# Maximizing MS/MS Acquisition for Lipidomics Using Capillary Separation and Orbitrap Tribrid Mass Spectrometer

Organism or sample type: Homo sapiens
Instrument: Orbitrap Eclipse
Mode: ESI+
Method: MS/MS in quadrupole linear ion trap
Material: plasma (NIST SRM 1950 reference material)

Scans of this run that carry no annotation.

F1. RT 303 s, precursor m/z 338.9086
++++, 70-100%: 270.903 | +++, 30-70%: 220.818; 203.039 | ++, 10-30%: 320.952; 306.022; 295.120; 293.173; 279.062; 267.101; 242.916; 216.160; 209.149; 189.022; 172.884; 134.900; 102.060; 91.002; 81.013

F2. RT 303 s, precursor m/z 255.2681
++++, 70-100%: 56.973 | +++, 30-70%: 141.984; 114.080; 98.993; 95.022; 84.991; 83.083; 81.026; 71.065; 68.952 | ++, 10-30%: 227.050; 199.082; 134.989; 123.143; 121.091; 111.072; 97.126; 54.919

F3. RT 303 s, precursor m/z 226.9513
++++, 70-100%: 54.891 | ++, 10-30%: 90.986; 84.929; 72.935 | +, 0-10%: 224.961; 209.151; 204.124; 188.917; 125.919; 124.946; 123.079; 121.057; 109.053; 107.117; 95.003; 85.929; 69.085; 56.962

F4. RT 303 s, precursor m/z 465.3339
++++, 70-100%: 432.083; 362.152 | +++, 30-70%: 360.942; 359.991; 336.028; 335.218; 285.218 | ++, 10-30%: 377.040; 361.668; 342.746; 329.162; 284.759; 271.281; 262.073; 223.982; 182.845; 142.166; 101.881

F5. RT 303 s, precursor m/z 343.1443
++++, 70-100%: 220.036 | +++, 30-70%: 202.083 | +, 0-10%: 216.109; 215.121; 183.999; 163.058; 159.001; 144.915; 143.018; 123.013; 105.005; 102.016; 99.057; 95.131; 91.030; 84.107; 80.940; 72.995

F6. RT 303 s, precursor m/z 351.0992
++++, 70-100%: 227.997; 100.979 | +++, 30-70%: 90.958 | ++, 10-30%: 282.888; 123.086; 81.001 | +, 0-10%: 322.884; 304.893; 300.984; 246.082; 231.132; 214.845; 210.132; 199.940; 165.075; 143.027; 59.017; 56.950

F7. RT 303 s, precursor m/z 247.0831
++++, 70-100%: 224.064 | +++, 30-70%: 100.045 | ++, 10-30%: 247.087 | +, 0-10%: 229.144; 219.114; 205.112; 204.065; 201.099; 192.994; 175.003; 168.002; 149.065; 130.892; 115.138; 85.994; 81.046; 59.027; 57.017

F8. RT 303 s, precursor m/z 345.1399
++++, 70-100%: 222.967; 222.043; 102.121 | +++, 30-70%: 246.138; 204.975 | ++, 10-30%: 206.150; 204.026; 144.961; 123.057; 98.939 | +, 0-10%: 202.097; 189.053; 164.039; 108.030; 87.031; 85.023; 80.957; 61.939

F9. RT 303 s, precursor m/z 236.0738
++++, 70-100%: 219.033; 56.989 | +++, 30-70%: 180.170; 140.929; 57.927 | ++, 10-30%: 221.986; 203.979; 179.029; 159.056; 95.072; 84.932; 77.021 | +, 0-10%: 218.176; 194.951; 122.998; 105.074; 91.099; 86.117

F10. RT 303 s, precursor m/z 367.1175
++++, 70-100%: 245.038; 243.966 | +++, 30-70%: 227.000; 226.013; 101.028 | ++, 10-30%: 84.889; 59.000 | +, 0-10%: 326.952; 324.120; 264.948; 263.093; 202.859; 184.188; 159.110; 102.937; 87.105; 83.024; 56.935

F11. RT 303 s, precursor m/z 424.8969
++++, 70-100%: 220.935 | +++, 30-70%: 90.919 | ++, 10-30%: 385.116; 302.285; 289.029; 99.111 | +, 0-10%: 384.682; 374.735; 357.076; 346.669; 325.329; 306.893; 301.921; 298.850; 234.174; 185.005; 101.959; 56.909

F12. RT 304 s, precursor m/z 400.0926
++++, 70-100%: 258.998 | +++, 30-70%: 240.882; 214.938 | ++, 10-30%: 299.045; 199.089; 129.966; 102.138; 101.002; 88.080; 86.058; 56.979 | +, 0-10%: 182.956; 166.973; 163.931; 142.033; 110.912; 84.899; 70.976

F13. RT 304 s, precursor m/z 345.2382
++++, 70-100%: 222.092 | ++, 10-30%: 204.071 | +, 0-10%: 327.119; 245.114; 236.103; 102.114

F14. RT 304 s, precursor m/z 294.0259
++++, 70-100%: 225.064 | +++, 30-70%: 90.997 | ++, 10-30%: 227.090; 202.038; 123.146; 102.043; 73.013 | +, 0-10%: 250.205; 216.086; 158.963; 145.010; 143.050; 99.069; 85.069; 84.115; 81.043; 58.041; 56.999

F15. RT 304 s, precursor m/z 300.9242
++++, 70-100%: 216.003; 123.149; 102.063 | +++, 30-70%: 273.055; 241.982; 232.906; 202.173; 170.934; 159.008; 124.138; 86.013; 84.999; 84.089; 81.002 | ++, 10-30%: 259.827; 254.986; 242.283; 90.956

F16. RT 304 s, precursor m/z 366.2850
++++, 70-100%: 56.923 | +++, 30-70%: 337.882; 58.966 | ++, 10-30%: 288.102; 286.143; 284.350; 281.875; 242.858; 226.049; 225.122; 223.219; 222.189; 202.215; 165.902; 164.892; 156.960; 90.975; 87.004

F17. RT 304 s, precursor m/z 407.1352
++++, 70-100%: 256.283; 102.117 | +++, 30-70%: 356.906; 335.189; 288.798; 214.989; 201.993; 146.044; 123.031 | ++, 10-30%: 360.867; 328.229; 311.022; 300.074; 284.172; 270.953; 184.044; 102.969; 84.034

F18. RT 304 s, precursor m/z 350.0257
++++, 70-100%: 216.146; 163.952 | +++, 30-70%: 250.195; 241.992; 230.006; 226.783; 202.069; 99.078 | ++, 10-30%: 308.962; 259.977; 242.982; 209.032; 158.975; 149.873; 146.905; 144.868; 142.999; 81.000

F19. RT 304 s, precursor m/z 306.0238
++++, 70-100%: 165.079; 164.007; 99.045 | +++, 30-70%: 182.951 | +, 0-10%: 288.861; 288.093; 277.979; 246.223; 233.816; 201.057; 144.834; 122.970; 113.072; 102.031; 88.956; 81.031; 73.086; 57.034

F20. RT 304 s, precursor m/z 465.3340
++++, 70-100%: 363.221 | +++, 30-70%: 360.718 | ++, 10-30%: 433.073; 430.741; 362.871; 356.793; 336.667; 324.932; 315.302; 183.012; 150.882 | +, 0-10%: 432.731; 361.760; 361.127; 360.058; 174.998; 115.125; 80.889

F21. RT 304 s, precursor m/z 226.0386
++++, 70-100%: 54.931 | +++, 30-70%: 83.088 | ++, 10-30%: 90.968; 84.878; 72.998 | +, 0-10%: 209.187; 203.921; 199.038; 168.974; 122.965; 121.030; 107.011; 102.961; 99.038; 85.941; 83.950; 69.010; 56.913

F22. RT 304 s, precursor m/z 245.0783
++++, 70-100%: 222.100; 204.013 | +, 0-10%: 216.803; 201.971; 173.880; 165.975; 164.971; 160.904; 144.877; 126.066; 102.016; 100.034; 98.962; 84.958; 84.102; 83.069; 72.976; 55.019

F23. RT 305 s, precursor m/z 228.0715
++++, 70-100%: 54.963 | +++, 30-70%: 200.133; 84.095; 83.108; 56.008 | ++, 10-30%: 218.018; 210.148; 88.084; 86.921; 84.967; 73.988; 73.026; 56.924 | +, 0-10%: 145.050; 105.007; 99.017; 95.087; 90.879

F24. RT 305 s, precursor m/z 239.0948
++++, 70-100%: 222.010; 117.085; 98.974 | +++, 30-70%: 214.095; 91.067; 86.038 | ++, 10-30%: 211.994; 184.074; 174.007; 158.097; 156.171; 126.131; 114.018; 92.094; 88.977; 72.963; 60.032; 45.038

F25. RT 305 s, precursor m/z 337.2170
++++, 70-100%: 87.039 | +++, 30-70%: 268.887; 215.026; 142.030; 102.079; 81.025; 58.953; 56.990 | ++, 10-30%: 319.094; 269.232; 231.180; 202.080; 171.030; 165.094; 159.904; 123.141; 88.013; 70.962

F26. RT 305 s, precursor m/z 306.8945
++++, 70-100%: 170.939; 90.902 | ++, 10-30%: 278.808; 201.988; 166.172; 164.994; 159.118; 121.088; 99.021; 86.047; 58.931 | +, 0-10%: 271.265; 176.982; 163.101; 149.029; 123.085; 95.028; 83.005

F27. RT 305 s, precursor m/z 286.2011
++++, 70-100%: 162.074; 144.073; 123.024; 86.047; 81.061 | +++, 30-70%: 245.067; 243.978; 226.088; 222.194; 201.963; 163.003; 144.995; 142.044; 139.033; 120.968; 98.931; 84.109; 56.999

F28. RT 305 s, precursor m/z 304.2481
++++, 70-100%: 111.092 | +++, 30-70%: 69.002 | ++, 10-30%: 199.114; 113.030; 98.988 | +, 0-10%: 287.116; 246.100; 215.051; 201.993; 162.962; 141.909; 117.118; 102.114; 101.118; 81.023; 72.921; 71.020; 54.950

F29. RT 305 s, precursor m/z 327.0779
++++, 70-100%: 239.073; 221.050 | +++, 30-70%: 225.099; 98.999 | ++, 10-30%: 216.003; 202.059; 158.955; 143.064; 123.125; 101.986; 91.063 | +, 0-10%: 250.061; 238.197; 224.747; 175.077; 84.074; 73.002; 56.977

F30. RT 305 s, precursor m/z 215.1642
++++, 70-100%: 158.938 | +++, 30-70%: 186.953; 180.033; 177.038; 123.054; 121.035; 100.125; 84.936; 54.948 | ++, 10-30%: 204.928; 196.890; 127.096; 95.099; 88.904; 81.021; 70.925; 68.978; 56.965
